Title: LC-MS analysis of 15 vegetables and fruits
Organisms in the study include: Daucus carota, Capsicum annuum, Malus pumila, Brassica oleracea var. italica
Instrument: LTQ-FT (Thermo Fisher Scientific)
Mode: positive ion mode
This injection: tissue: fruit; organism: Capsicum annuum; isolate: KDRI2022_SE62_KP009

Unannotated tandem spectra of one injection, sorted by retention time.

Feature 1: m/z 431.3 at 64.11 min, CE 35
MAJOR [50-100%]: 395.2,413.3
MODERATE [15-50%]: 189.1,257.2,267.1,285.2
MINOR [0-15%]: 131.0,135.1,159.0,161.0,173.0,175.1,184.9,187.0,213.1,227.1,229.2,243.2,255.3,265.3,269.3,271.1,281.3,283.2,293.4,299.0,301.1,327.2,337.4,349.2,351.3,357.4,367.3,369.3,377.4,423.4

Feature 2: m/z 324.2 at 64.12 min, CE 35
MAJOR [50-100%]: 268.2
MINOR [0-15%]: 212.1

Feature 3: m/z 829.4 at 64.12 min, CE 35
MAJOR [50-100%]: 619.2,620.2
MODERATE [15-50%]: 291.2,474.2
MINOR [0-15%]: 250.1,251.0,292.3,293.1,310.2,355.1,356.2,475.2,500.1,501.1,602.2,603.3,723.3,724.4,811.4,812.3

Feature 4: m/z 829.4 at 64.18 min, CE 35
MAJOR [50-100%]: 619.3
MODERATE [15-50%]: 291.1,602.2
MINOR [0-15%]: 250.1,293.2,356.2,438.1,474.2,500.2,723.4

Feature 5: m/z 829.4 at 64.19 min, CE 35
MAJOR [50-100%]: 619.2,620.3
MODERATE [15-50%]: 291.1,602.1
MINOR [0-15%]: 250.1,292.1,293.2,355.1,356.0,438.2,439.4,474.2,475.2,500.1,501.2,603.2,723.4,724.3,812.5

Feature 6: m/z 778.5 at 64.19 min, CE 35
MAJOR [50-100%]: 452.1,716.2,732.7
MODERATE [15-50%]: 319.5,397.5,410.4,416.9,474.4,479.5,490.4,493.5,540.4,583.3,616.3,651.3,718.3,725.2,735.0,736.7,742.4,746.2,752.3,760.3

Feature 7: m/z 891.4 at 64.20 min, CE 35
MAJOR [50-100%]: 613.3,859.3
MINOR [0-15%]: 476.4,595.2,645.2,736.2,768.3,841.1

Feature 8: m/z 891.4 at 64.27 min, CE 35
MAJOR [50-100%]: 613.3,859.2
MINOR [0-15%]: 595.2,645.2,736.3,768.3,841.4

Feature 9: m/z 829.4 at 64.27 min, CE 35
MAJOR [50-100%]: 619.2,620.2
MODERATE [15-50%]: 291.2,602.2
MINOR [0-15%]: 250.1,292.1,293.1,294.0,355.1,356.1,438.1,474.3,475.2,500.2,501.2,603.2,723.2,724.2,811.4

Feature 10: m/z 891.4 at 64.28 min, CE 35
MAJOR [50-100%]: 614.3,860.3
MODERATE [15-50%]: 613.2,859.4
MINOR [0-15%]: 645.1,646.2,736.1,737.2,768.4,769.2,842.2

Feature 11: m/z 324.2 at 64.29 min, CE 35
MAJOR [50-100%]: 268.1
MINOR [0-15%]: 212.1

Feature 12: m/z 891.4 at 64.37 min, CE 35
MAJOR [50-100%]: 613.2,859.4
MINOR [0-15%]: 448.3,595.3,644.7,645.3,736.3,768.2,841.3,858.7

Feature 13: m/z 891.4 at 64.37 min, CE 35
MAJOR [50-100%]: 614.2,860.3
MODERATE [15-50%]: 613.2,859.5
MINOR [0-15%]: 645.1,646.2,736.3,737.2,768.3,769.3,842.3

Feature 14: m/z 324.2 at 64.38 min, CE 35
MAJOR [50-100%]: 268.1
MINOR [0-15%]: 212.0

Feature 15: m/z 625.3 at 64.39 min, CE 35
MAJOR [50-100%]: 325.1,462.2
MINOR [0-15%]: 265.1,293.2,299.2,307.2,310.3,327.1,351.1,488.1,607.1,608.0

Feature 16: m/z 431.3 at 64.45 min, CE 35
MAJOR [50-100%]: 395.2,413.2
MODERATE [15-50%]: 257.2,285.3,369.1
MINOR [0-15%]: 145.1,149.1,158.6,161.2,163.1,173.1,185.1,187.2,188.9,203.1,213.1,225.0,227.2,229.2,231.3,247.1,249.2,252.9,255.2,265.1,267.2,271.4,283.1,313.2,339.1,351.4,359.3,377.3,385.3,386.2,395.8

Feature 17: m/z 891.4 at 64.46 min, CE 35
MAJOR [50-100%]: 614.2,860.4
MODERATE [15-50%]: 613.3,859.4
MINOR [0-15%]: 431.3,478.2,479.8,490.2,596.3,645.2,646.2,737.3,768.3,769.3,842.4

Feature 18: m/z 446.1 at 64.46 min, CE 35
MAJOR [50-100%]: 230.9,248.9,392.7
MODERATE [15-50%]: 212.9,374.6,410.8,427.7
MINOR [0-15%]: 127.0,137.0,144.8,199.0,227.2,253.1,271.0,284.1,286.2,296.9,303.9,309.2,336.2,338.6,357.2,360.4,365.1,375.2,382.4,383.3,384.5,393.4,399.6,401.6,405.2,409.4,418.4,426.1,428.4

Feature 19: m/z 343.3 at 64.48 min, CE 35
MAJOR [50-100%]: 325.2
MINOR [0-15%]: 307.2

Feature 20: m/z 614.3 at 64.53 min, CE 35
MAJOR [50-100%]: 596.0,605.0
MODERATE [15-50%]: 265.1,301.6,307.4,308.9,321.9,346.3,369.2,396.2,400.1,407.4,470.5,490.2,519.0,521.1,532.1,532.7,571.5,579.1,596.7,598.3
MINOR [0-15%]: 323.1,365.4,380.3,416.4,426.5,439.1,451.4,455.2,462.4,521.8,533.4,570.2,578.5,599.6

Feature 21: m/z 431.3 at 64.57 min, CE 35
MAJOR [50-100%]: 395.3,413.2
MODERATE [15-50%]: 173.0,257.2,267.2,285.2,377.3
MINOR [0-15%]: 149.0,159.0,163.1,164.8,175.1,177.0,189.1,201.1,210.3,215.0,229.1,231.2,254.9,265.3,283.2,295.1,301.1,313.2,321.2,325.2,327.1,337.2,339.3,341.2,367.2,368.9,369.5,385.3,412.2

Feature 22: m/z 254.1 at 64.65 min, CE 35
MAJOR [50-100%]: 206.0,236.0
MODERATE [15-50%]: 218.0
MINOR [0-15%]: 146.0,176.1,188.0,190.1

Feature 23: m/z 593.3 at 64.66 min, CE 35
MAJOR [50-100%]: 575.3
MODERATE [15-50%]: 549.4
MINOR [0-15%]: 185.0,211.2,239.1,282.8,285.1,287.0,289.1,295.5,309.4,310.3,313.1,315.1,325.2,327.3,333.1,344.3,345.2,367.2,395.3,409.6,411.2,429.2,447.1,470.4,475.1,501.4,504.9,523.4,531.5,538.7,547.2,555.3,557.2,576.4

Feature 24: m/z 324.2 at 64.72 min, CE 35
MAJOR [50-100%]: 268.1
MINOR [0-15%]: 212.1

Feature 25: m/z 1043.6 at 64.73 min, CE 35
MAJOR [50-100%]: 621.7,811.5,863.2
MODERATE [15-50%]: 555.4,1025.8

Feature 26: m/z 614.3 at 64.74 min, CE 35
MAJOR [50-100%]: 225.4,349.4,367.0,533.3,557.6,596.7
MODERATE [15-50%]: 227.3,249.0,253.0,276.1,286.7,288.2,305.5,341.3,350.3,381.5,393.5,397.5,416.2,456.1,458.5,472.9,484.2,524.8,534.7,560.8,567.5,568.1,570.8,578.2,582.4,595.4
MINOR [0-15%]: 213.1,311.3,411.1,597.5

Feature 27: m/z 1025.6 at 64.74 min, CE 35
MAJOR [50-100%]: 845.5,861.4,993.4,994.6
MODERATE [15-50%]: 339.5,349.2,429.3,553.5,621.7,703.8,735.7,737.1,879.4,981.2,982.3
MINOR [0-15%]: 647.1

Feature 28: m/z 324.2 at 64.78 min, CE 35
MAJOR [50-100%]: 268.1
MINOR [0-15%]: 212.0

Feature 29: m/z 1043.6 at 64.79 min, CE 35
MAJOR [50-100%]: 525.5,809.5,1008.6,1025.6
MODERATE [15-50%]: 615.2,701.3,717.8,739.2

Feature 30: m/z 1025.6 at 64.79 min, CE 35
MAJOR [50-100%]: 855.7,995.3
MODERATE [15-50%]: 398.1,463.4,712.5,740.1,796.2,864.4,994.2,1008.3
MINOR [0-15%]: 868.1

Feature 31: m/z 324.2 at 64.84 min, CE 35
MAJOR [50-100%]: 268.1
MINOR [0-15%]: 212.1

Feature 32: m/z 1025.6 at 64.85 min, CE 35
MAJOR [50-100%]: 418.4,741.4,829.7,988.1,995.5
MODERATE [15-50%]: 515.3,719.7,759.7,847.4,1009.5
MINOR [0-15%]: 593.0,599.1

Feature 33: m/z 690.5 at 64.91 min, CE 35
MAJOR [50-100%]: 316.4
MINOR [0-15%]: 197.9,280.4,298.3,317.3,318.3,357.2,428.6,433.2,451.4,509.2,523.2,528.4,529.7,556.5,600.4,613.2,629.4,636.8,658.4,671.2,672.3,690.7

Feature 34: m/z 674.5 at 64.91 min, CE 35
MAJOR [50-100%]: 316.3
MODERATE [15-50%]: 656.0,657.2
MINOR [0-15%]: 220.9,227.1,250.9,279.1,280.3,323.1,367.4,392.6,490.2,505.0,509.4,552.7,578.1,607.3,611.3,665.7

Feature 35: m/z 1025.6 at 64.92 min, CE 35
MAJOR [50-100%]: 430.6,465.2,628.4,995.2
MODERATE [15-50%]: 520.0,719.4,933.8
MINOR [0-15%]: 881.5

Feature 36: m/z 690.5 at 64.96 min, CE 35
MAJOR [50-100%]: 316.3
MODERATE [15-50%]: 206.4
MINOR [0-15%]: 236.0,239.2,240.4,248.5,301.1,315.1,317.6,324.6,405.5,433.2,455.5,457.3,471.4,474.3,530.2,546.4,619.2,658.2,672.3,673.2

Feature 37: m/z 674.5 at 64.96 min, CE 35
MAJOR [50-100%]: 316.3,656.2
MODERATE [15-50%]: 263.3,293.0,298.2,486.3,594.6,596.4,597.0,636.0,657.3
MINOR [0-15%]: 221.3,257.1,270.5,277.7,327.1,358.3,368.9,375.2,462.5,521.2,564.5,578.3,589.3,637.9,639.4,642.4,643.2,654.5,655.4

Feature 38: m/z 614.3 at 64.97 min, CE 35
MAJOR [50-100%]: 349.5,357.7,363.0,533.5,543.9,596.2,597.3
MODERATE [15-50%]: 249.2,307.5,314.0,316.4,324.1,325.0,350.4,378.2,386.0,397.2,412.4,416.1,449.3,455.4,478.3,484.5,523.2,537.1,541.1,569.4,578.3,593.0,598.1,600.1,614.6
MINOR [0-15%]: 176.1,282.9,415.3,494.3

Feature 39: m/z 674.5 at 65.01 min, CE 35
MAJOR [50-100%]: 316.4
MODERATE [15-50%]: 648.9,656.1,657.6
MINOR [0-15%]: 246.2,280.5,292.4,298.1,301.1,337.3,340.9,392.6,395.5,407.5,413.4,416.3,422.1,459.3,463.7,564.4,575.6,598.8,600.1,607.4,611.2,613.5,636.6,639.6,642.5,644.8

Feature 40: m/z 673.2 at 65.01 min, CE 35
MAJOR [50-100%]: 316.4,568.4,654.5,655.4
MODERATE [15-50%]: 262.3,271.2,272.8,317.1,339.1,368.9,372.0,493.2,503.1,504.4,552.2,567.4,569.3,583.3,634.4,641.3
MINOR [0-15%]: 310.0,328.7,401.2,420.3,429.0,438.9,443.9,456.4,463.3,469.3,604.7,616.6,617.6,630.6,636.6,639.5
